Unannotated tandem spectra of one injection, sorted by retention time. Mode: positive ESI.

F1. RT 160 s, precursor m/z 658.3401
- 641.324(100)
- 640.324(14)
- 639.317(11)
- 638.333(4)
- 638.301(19)
- 637.270(5)
- 585.264(34)
- 584.261(7)
- 584.241(9)
- 583.260(7)
- 582.253(5)
- 581.246(6)
- 528.188(5)
- 393.079(8)

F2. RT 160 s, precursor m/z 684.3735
- 684.371(100)
- 661.340(4)
- 661.322(9)
- 643.363(7)
- 643.311(60)
- 639.337(2)
- 639.311(16)
- 638.332(5)
- 583.251(6)
- 582.291(2)
- 582.240(6)
- 527.187(3)
- 341.017(3)
- 219.172(5)

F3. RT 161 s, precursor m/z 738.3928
- 738.391(100)
- 659.283(5)
- 637.352(4)
- 637.303(58)
- 635.263(2)
- 581.245(31)
- 525.188(6)
- 525.165(2)
- 469.118(4)
- 393.080(6)
- 102.130(5)
- 102.108(3)
- 102.092(12)
- 101.070(2)

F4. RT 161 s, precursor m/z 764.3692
- 764.369(100)
- 718.326(3)
- 708.302(42)
- 675.295(5)
- 662.273(2)
- 652.251(7)
- 606.204(2)
- 579.547(5)
- 478.240(3)
- 369.188(7)
- 313.121(3)
- 128.108(2)
- 128.085(3)
- 127.083(1)

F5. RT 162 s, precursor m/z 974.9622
- 974.961(82)
- 966.455(4)
- 659.338(3)
- 659.291(70)
- 654.331(16)
- 640.331(3)
- 640.308(4)
- 638.314(3)
- 638.285(3)
- 637.306(100)
- 581.244(16)
- 525.181(5)

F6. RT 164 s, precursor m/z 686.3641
- 686.359(19)
- 669.332(100)
- 613.270(17)
- 557.206(5)
- 369.182(6)

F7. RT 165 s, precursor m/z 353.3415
- 353.343(82)
- 311.009(12)
- 293.003(96)
- 250.994(16)
- 232.981(100)
- 195.034(9)
- 151.150(8)
- 148.903(12)
- 146.874(18)
- 111.114(14)
- 84.081(9)
- 81.073(12)

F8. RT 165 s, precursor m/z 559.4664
- 559.466(100)
- 541.461(29)
- 458.127(23)
- 383.298(8)
- 365.228(8)
- 293.244(11)
- 83.087(2)

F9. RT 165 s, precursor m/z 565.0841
- 565.085(9)
- 371.055(100)
- 353.043(3)
- 329.007(13)
- 310.997(4)
- 195.036(24)
- 116.968(3)

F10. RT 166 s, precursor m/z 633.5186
- 633.516(100)
- 615.427(38)
- 355.213(76)
- 353.218(28)
- 353.197(92)
- 339.249(28)
- 59.076(16)
- 59.066(56)

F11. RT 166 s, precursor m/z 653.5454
- 653.550(100)
- 636.389(4)
- 219.173(15)
- 184.073(15)
- 59.070(7)
- 59.063(8)

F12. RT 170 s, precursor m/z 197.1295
- 197.129(38)
- 155.080(50)
- 134.981(12)
- 127.056(27)
- 118.978(12)
- 117.973(43)
- 116.968(100)
- 114.956(17)
- 113.051(23)
- 113.036(44)
- 68.053(4)

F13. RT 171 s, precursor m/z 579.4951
- 579.503(100)
- 561.492(29)
- 543.477(13)
- 519.243(3)
- 437.406(1)
- 385.341(4)
- 281.253(2)
- 219.172(2)
- 195.038(1)
- 171.100(2)
- 125.096(2)
- 123.117(1)
- 95.084(2)
- 59.066(3)

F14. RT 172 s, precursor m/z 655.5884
- 655.593(25)
- 653.340(7)
- 638.314(100)
- 637.413(4)
- 595.409(14)
- 582.279(7)
- 582.247(39)
- 581.241(15)
- 526.172(16)
- 470.119(3)
- 338.030(5)
- 219.174(14)
- 59.064(75)
- 58.889(12)

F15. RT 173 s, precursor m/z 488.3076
- 488.314(100)
- 445.289(52)
- 445.266(97)
- 233.989(14)
- 176.993(18)
- 146.869(4)

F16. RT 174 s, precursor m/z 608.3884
- 608.390(100)
- 573.442(3)
- 548.216(5)
- 414.050(3)
- 184.073(23)
- 125.005(1)
- 124.997(1)
- 59.066(2)

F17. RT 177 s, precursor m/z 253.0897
- 253.090(8)
- 195.036(100)
- 152.988(3)
- 134.979(5)
- 116.969(77)
- 114.952(3)
- 59.063(42)

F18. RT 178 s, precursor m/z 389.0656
- 389.066(7)
- 371.056(19)
- 195.036(100)
- 134.979(5)
- 116.969(34)

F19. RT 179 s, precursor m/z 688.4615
- 671.337(99)
- 629.319(24)
- 628.394(32)
- 615.269(8)
- 184.074(100)

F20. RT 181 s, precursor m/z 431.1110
- 431.105(3)
- 237.083(100)
- 195.036(64)
- 134.977(3)
- 116.968(20)

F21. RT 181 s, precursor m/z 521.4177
- 521.425(100)
- 504.415(15)
- 503.408(33)
- 461.287(14)
- 361.316(12)
- 223.172(2)
- 195.038(16)
- 147.063(2)
- 129.102(4)

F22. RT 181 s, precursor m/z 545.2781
- 545.281(39)
- 435.170(100)
- 379.151(3)
- 379.105(13)
- 229.002(42)
- 183.042(24)
- 165.030(8)
- 144.947(3)

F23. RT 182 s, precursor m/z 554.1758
- 554.173(27)
- 537.173(3)
- 519.162(3)
- 371.101(100)
- 355.070(86)
- 341.019(8)
- 297.095(20)
- 281.050(45)
- 267.005(52)
- 266.992(11)
- 223.065(49)
- 207.030(3)
- 73.049(10)

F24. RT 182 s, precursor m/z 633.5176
- 633.519(100)
- 616.158(17)
- 615.438(17)
- 383.177(18)
- 355.219(26)
- 353.203(20)
- 196.030(13)
- 164.002(9)
- 59.062(18)

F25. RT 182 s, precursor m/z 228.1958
- 228.200(100)
- 211.171(27)
- 193.156(18)
- 175.148(29)
- 169.057(8)
- 137.099(22)
- 105.072(6)
- 95.085(28)
- 67.056(8)
- 55.061(14)

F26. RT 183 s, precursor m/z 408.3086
- 408.309(79)
- 362.308(19)
- 348.226(12)
- 266.179(13)
- 250.179(100)
- 221.182(39)
- 221.173(32)
- 214.155(19)
- 195.035(18)
- 116.968(21)
- 81.018(4)

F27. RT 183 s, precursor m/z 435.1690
- 435.171(100)
- 375.004(5)
- 229.001(17)
- 195.036(36)
- 165.033(4)

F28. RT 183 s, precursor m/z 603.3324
- 603.334(100)
- 435.166(17)
- 427.018(10)
- 195.036(11)
- 59.063(6)

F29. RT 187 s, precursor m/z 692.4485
- 692.457(100)
- 184.096(1)
- 184.072(34)
- 125.000(2)

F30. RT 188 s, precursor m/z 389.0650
- 389.067(7)
- 371.054(18)
- 195.037(100)
- 152.989(2)
- 134.979(4)
- 116.969(31)

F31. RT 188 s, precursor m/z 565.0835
- 565.075(7)
- 371.053(100)
- 353.038(2)
- 329.007(11)
- 310.993(5)
- 268.947(2)
- 195.036(24)
- 116.968(3)

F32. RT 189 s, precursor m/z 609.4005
- 609.400(36)
- 549.303(2)
- 433.372(36)
- 415.212(100)
- 303.079(3)
- 219.171(4)
- 167.069(4)

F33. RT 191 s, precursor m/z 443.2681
- 443.268(84)
- 425.262(3)
- 383.245(10)
- 327.225(7)
- 323.226(16)
- 309.211(100)
- 308.237(2)

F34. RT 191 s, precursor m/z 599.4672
- 599.463(77)
- 582.376(10)
- 539.238(11)
- 526.324(3)
- 314.986(3)
- 221.181(39)
- 220.178(100)
- 219.174(84)
- 204.145(2)

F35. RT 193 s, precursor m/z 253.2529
- 195.036(100)
- 152.990(3)
- 134.979(6)
- 116.968(79)
- 114.954(4)
- 88.938(3)
- 59.064(41)

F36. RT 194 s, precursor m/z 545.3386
- 545.333(71)
- 485.208(10)
- 351.311(33)
- 219.073(12)
- 201.043(100)
- 195.040(3)
- 140.986(4)

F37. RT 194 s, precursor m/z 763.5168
- 763.515(100)
- 727.539(17)
- 705.480(5)
- 704.409(5)
- 653.511(16)
- 635.496(20)
- 569.304(2)
- 569.294(2)
- 475.300(4)
- 427.014(2)
- 419.218(2)
- 401.258(10)
- 383.248(8)
- 309.211(14)

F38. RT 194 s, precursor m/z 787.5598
- 787.564(93)
- 727.541(40)
- 727.500(8)
- 667.511(9)
- 653.507(10)
- 635.478(7)
- 443.268(100)
- 401.268(5)
- 401.252(3)
- 383.268(5)
- 383.249(9)
- 327.223(3)
- 309.213(25)
- 184.075(6)

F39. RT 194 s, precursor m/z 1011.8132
- 1011.811(100)
- 727.544(15)
- 667.520(92)
- 653.506(6)
- 635.497(6)
- 383.250(3)
- 309.211(6)

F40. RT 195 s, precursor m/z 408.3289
- 362.305(24)
- 343.268(8)
- 325.263(8)
- 307.251(38)
- 266.173(30)
- 250.177(100)
- 221.174(67)
- 214.160(11)
- 206.150(15)
- 195.035(12)
- 150.088(11)
- 136.075(8)
- 94.025(12)
- 81.019(14)

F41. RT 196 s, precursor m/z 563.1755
- 563.177(100)
- 533.170(20)
- 533.147(6)
- 481.216(4)
- 117.010(13)

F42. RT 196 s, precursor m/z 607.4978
- 607.494(100)
- 563.259(11)
- 547.339(5)
- 431.404(14)
- 323.239(16)
- 323.220(39)
- 217.024(10)

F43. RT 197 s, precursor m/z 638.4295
- 638.429(100)
- 582.252(22)
- 582.228(5)
- 578.264(16)
- 526.193(15)
- 526.169(2)
- 518.262(25)
- 195.039(5)
- 59.076(7)
- 59.063(30)

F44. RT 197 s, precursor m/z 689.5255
- 689.519(32)
- 629.478(100)
- 393.114(5)
- 195.034(4)
- 184.099(5)
- 184.075(10)

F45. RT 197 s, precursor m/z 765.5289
- 705.467(100)
- 691.454(4)

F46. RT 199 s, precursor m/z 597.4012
- 597.408(86)
- 580.383(20)
- 579.506(10)
- 579.455(2)
- 561.497(8)
- 319.222(3)
- 222.242(4)
- 219.196(8)
- 219.174(100)
- 203.145(7)
- 133.100(3)

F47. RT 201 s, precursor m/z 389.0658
- 389.067(7)
- 371.054(20)
- 195.036(100)
- 152.989(3)
- 134.979(5)
- 116.969(34)

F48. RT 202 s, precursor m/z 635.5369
- 635.538(100)
- 633.479(8)
- 575.267(26)
- 509.295(14)
- 383.317(12)
- 373.224(6)
- 355.238(9)
- 355.216(93)
- 353.205(6)
- 337.207(14)
- 337.192(8)
- 195.039(6)
- 59.069(12)
- 59.063(20)

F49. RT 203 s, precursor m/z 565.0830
- 565.084(9)
- 371.054(100)
- 353.045(3)
- 329.008(14)
- 310.996(6)
- 268.951(3)
- 195.036(27)
- 116.968(4)

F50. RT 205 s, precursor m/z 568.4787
- 568.474(100)
- 551.453(59)
- 533.463(27)
- 515.437(13)
- 508.226(48)
- 327.203(7)
- 89.067(5)

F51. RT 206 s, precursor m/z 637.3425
- 637.341(100)
- 581.311(2)
- 581.276(13)
- 581.238(1)
- 525.212(6)
- 442.997(3)
- 441.982(1)
- 431.169(1)
- 353.190(12)
- 337.034(1)
- 297.129(3)
- 241.064(1)
- 165.030(2)
- 147.116(1)

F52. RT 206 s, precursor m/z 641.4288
- 641.427(76)
- 624.434(6)
- 581.265(8)
- 353.214(2)
- 219.174(100)
- 203.142(4)
- 195.037(3)

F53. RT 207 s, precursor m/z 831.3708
- 831.368(100)
- 813.044(13)
- 637.355(10)
- 637.320(3)
- 619.024(11)
- 619.004(8)
- 195.035(29)
- 184.074(3)
- 116.970(4)

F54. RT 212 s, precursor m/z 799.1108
- 799.104(15)
- 781.082(23)
- 605.076(37)
- 587.054(44)
- 411.047(100)
- 217.018(51)

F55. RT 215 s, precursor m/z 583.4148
- 583.418(31)
- 581.582(8)
- 565.415(2)
- 565.395(15)
- 565.076(15)
- 389.065(33)
- 371.053(83)
- 329.008(9)
- 310.995(6)
- 195.037(100)
- 116.969(14)

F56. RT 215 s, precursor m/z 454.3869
- 454.393(32)
- 437.381(50)
- 419.393(8)
- 419.372(8)
- 419.351(38)
- 413.270(100)
- 401.339(59)
- 371.090(16)
- 290.978(14)
- 279.244(10)
- 260.068(12)
- 219.214(9)
- 217.019(19)
- 149.020(19)

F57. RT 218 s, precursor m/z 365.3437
- 264.174(22)
- 195.045(45)
- 109.115(14)
- 109.102(100)
- 67.056(7)

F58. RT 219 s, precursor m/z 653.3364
- 653.343(80)
- 636.372(4)
- 597.266(14)
- 597.239(5)
- 597.215(66)
- 541.158(91)
- 447.168(32)
- 409.062(7)
- 369.180(100)
- 353.001(6)
- 329.095(10)
- 241.045(4)
- 181.026(13)

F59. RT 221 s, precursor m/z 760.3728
- 760.370(99)
- 704.312(100)
- 648.259(26)
- 592.184(8)
- 566.085(5)
- 542.197(8)
- 486.181(4)
- 486.139(7)
- 440.109(4)
- 372.050(7)
- 371.055(13)
- 352.121(8)
- 219.172(4)
- 163.112(17)

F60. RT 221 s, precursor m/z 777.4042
- 777.400(76)
- 760.372(100)
- 759.413(13)
- 733.320(7)
- 717.431(5)
- 717.374(8)
- 717.315(12)
- 704.312(90)
- 648.245(23)
- 592.185(9)
- 583.249(12)
- 542.208(5)
- 486.143(12)
- 163.112(9)

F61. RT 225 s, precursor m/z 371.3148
- 353.054(15)
- 329.008(37)
- 310.999(25)
- 294.998(3)
- 268.951(17)
- 252.958(2)
- 232.989(7)
- 195.036(100)
- 184.857(5)
- 182.841(4)
- 159.014(3)
- 134.979(4)
- 129.052(3)
- 116.969(58)

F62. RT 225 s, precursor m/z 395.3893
- 395.389(100)
- 377.397(8)
- 377.372(13)
- 232.986(20)
- 209.092(3)
- 201.044(70)
- 195.035(22)
- 151.153(4)
- 149.024(11)
- 140.987(7)
- 109.102(10)
- 83.098(4)
- 69.072(8)
- 57.077(9)

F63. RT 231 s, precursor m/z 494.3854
- 476.344(81)
- 340.359(17)
- 340.347(34)
- 322.357(100)

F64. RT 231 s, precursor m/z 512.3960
- 512.399(100)
- 495.372(42)
- 477.356(20)
- 467.378(54)
- 449.365(44)
- 431.346(13)
- 421.371(80)
- 391.355(11)
- 379.355(31)
- 363.323(18)
- 361.305(8)
- 317.336(11)
- 155.069(12)
- 153.061(7)

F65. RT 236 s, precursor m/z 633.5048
- 633.497(42)
- 571.188(4)
- 375.091(2)
- 359.066(2)
- 358.065(4)
- 353.183(2)
- 195.036(100)
- 184.073(24)
- 152.991(4)
- 116.968(9)

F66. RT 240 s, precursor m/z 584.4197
- 584.420(19)
- 504.373(16)
- 484.236(8)
- 390.079(18)
- 390.065(11)
- 389.072(14)
- 389.055(3)
- 372.058(100)
- 371.057(38)
- 196.039(53)
- 195.034(69)
- 173.144(7)
- 117.972(4)
- 116.968(10)

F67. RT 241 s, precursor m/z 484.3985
- 467.324(9)
- 411.270(100)
- 355.210(7)
- 355.193(4)
- 231.078(11)
- 218.078(9)
- 175.017(18)

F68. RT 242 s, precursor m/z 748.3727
- 748.376(100)
- 542.248(5)
- 542.234(2)
- 542.204(12)
- 448.226(9)
- 378.198(1)
- 323.176(2)
- 294.088(7)
- 184.082(1)
- 184.076(6)

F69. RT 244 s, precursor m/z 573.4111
- 573.404(100)
- 571.643(4)
- 195.033(40)
- 59.070(4)

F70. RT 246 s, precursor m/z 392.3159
- 392.318(5)
- 262.153(3)
- 167.032(14)
- 150.028(49)
- 149.045(3)
- 149.024(100)
- 121.040(3)
- 113.138(3)
- 71.089(5)
- 57.073(4)

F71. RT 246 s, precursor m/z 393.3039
- 169.040(20)
- 168.042(20)
- 167.029(5)
- 151.050(9)
- 151.038(24)
- 151.027(7)
- 150.027(32)
- 149.023(100)
- 69.080(10)

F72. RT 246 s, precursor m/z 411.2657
- 411.271(20)
- 231.089(11)
- 217.019(100)

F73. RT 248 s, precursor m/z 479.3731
- 479.373(100)
- 461.359(12)
- 419.350(22)
- 391.318(5)
- 335.254(4)
- 321.243(7)
- 307.227(8)
- 293.214(7)
- 265.184(3)
- 251.164(2)
- 177.094(3)
- 165.091(6)
- 153.054(11)
- 151.077(5)

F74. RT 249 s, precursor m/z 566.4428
- 372.058(93)
- 371.057(42)
- 369.394(7)
- 369.357(100)
- 330.023(7)
- 329.016(3)
- 310.992(5)
- 268.947(3)
- 196.039(17)
- 195.036(17)
- 189.167(2)
- 179.179(2)
- 161.129(2)
- 116.970(5)

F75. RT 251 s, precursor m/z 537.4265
- 537.423(100)
- 519.441(11)
- 195.038(5)
- 59.063(42)

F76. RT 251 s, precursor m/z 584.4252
- 584.428(100)
- 566.071(10)
- 504.363(43)
- 372.059(55)
- 371.054(16)
- 273.192(14)
- 225.165(13)
- 220.139(13)
- 196.060(6)
- 196.042(21)
- 195.036(45)
- 134.983(10)
- 119.087(5)
- 116.968(9)

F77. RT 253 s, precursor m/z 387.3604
- 387.362(100)
- 369.041(17)
- 327.077(19)
- 266.968(5)
- 195.036(61)
- 193.022(29)
- 173.145(4)
- 173.125(2)
- 156.999(2)
- 149.132(8)
- 147.120(5)
- 133.104(5)
- 132.962(5)
- 116.968(13)

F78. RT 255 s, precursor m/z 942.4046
- 942.395(100)
- 882.491(21)
- 882.391(3)
- 748.356(5)
- 195.035(33)
- 116.966(2)

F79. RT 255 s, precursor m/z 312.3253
- 312.328(100)
- 252.231(2)
- 252.140(2)
- 154.088(2)
- 121.069(2)
- 118.124(5)
- 118.087(77)
- 58.068(3)
- 57.082(2)

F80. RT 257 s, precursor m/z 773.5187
- 773.530(100)
- 755.509(2)
- 713.421(4)
- 579.463(19)
- 219.173(3)
- 195.042(6)
- 184.073(11)

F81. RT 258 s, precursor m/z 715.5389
- 715.533(100)
- 697.525(2)
- 655.417(3)
- 521.428(2)
- 521.365(7)
- 463.202(3)
- 445.203(16)
- 195.040(1)
- 184.074(42)
- 125.002(2)

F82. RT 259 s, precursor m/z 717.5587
- 717.557(100)
- 700.544(1)
- 699.556(4)
- 657.426(1)
- 574.422(1)
- 574.401(1)
- 463.330(32)
- 446.225(1)
- 445.322(2)
- 195.036(2)
- 184.073(39)

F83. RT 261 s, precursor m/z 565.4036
- 565.404(41)
- 485.343(2)
- 371.054(100)
- 361.256(4)
- 353.039(4)
- 329.005(14)
- 310.997(6)
- 283.206(3)
- 268.948(3)
- 195.036(30)
- 133.100(2)
- 116.968(4)

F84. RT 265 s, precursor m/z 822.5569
- 822.565(100)
- 804.554(87)
- 184.073(27)

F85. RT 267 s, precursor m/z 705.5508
- 705.554(100)
- 687.545(8)
- 664.431(1)
- 620.410(1)
- 465.352(4)
- 451.327(17)
- 433.322(2)
- 184.073(61)
- 125.002(2)

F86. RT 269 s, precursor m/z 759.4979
- 759.499(100)
- 742.504(8)
- 741.537(4)
- 729.463(4)
- 701.361(6)
- 699.478(3)
- 669.374(3)
- 429.368(3)
- 371.054(10)
- 219.173(45)
- 195.038(4)
- 185.076(8)
- 184.074(69)
- 177.128(4)

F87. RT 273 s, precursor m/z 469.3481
- 469.349(100)
- 137.094(4)

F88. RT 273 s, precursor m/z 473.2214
- 473.221(44)
- 417.160(100)
- 361.096(11)
- 305.035(5)
- 229.004(4)
- 210.992(3)
- 165.032(5)
- 147.117(4)
- 147.021(12)

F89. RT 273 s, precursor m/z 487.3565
- 470.182(28)
- 469.357(35)
- 445.358(61)
- 427.259(13)
- 427.010(100)
- 349.265(6)
- 349.250(6)
- 324.912(17)
- 232.983(25)
- 217.014(14)
- 195.038(9)
- 179.002(4)
- 147.030(4)

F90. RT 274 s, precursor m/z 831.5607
- 831.550(100)
- 822.556(5)
- 771.455(4)
- 771.410(10)
- 702.370(2)
- 695.502(8)
- 639.402(5)
- 637.414(3)
- 231.178(6)
- 219.174(7)
- 195.038(12)
- 185.074(1)
- 184.072(15)
- 169.103(1)

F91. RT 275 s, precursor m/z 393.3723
- 393.377(87)
- 376.263(29)
- 375.096(7)
- 267.263(6)
- 227.101(4)
- 225.252(9)
- 195.037(8)
- 150.032(5)
- 149.023(82)
- 109.104(100)
- 83.088(5)
- 81.069(3)
- 71.088(6)
- 67.057(23)

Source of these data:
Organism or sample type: Homo sapiens
Study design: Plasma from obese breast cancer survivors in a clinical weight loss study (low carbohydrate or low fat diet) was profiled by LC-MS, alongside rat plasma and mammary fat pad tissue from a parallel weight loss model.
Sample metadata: material: plasma; method: QTOF positive mode
Dataset: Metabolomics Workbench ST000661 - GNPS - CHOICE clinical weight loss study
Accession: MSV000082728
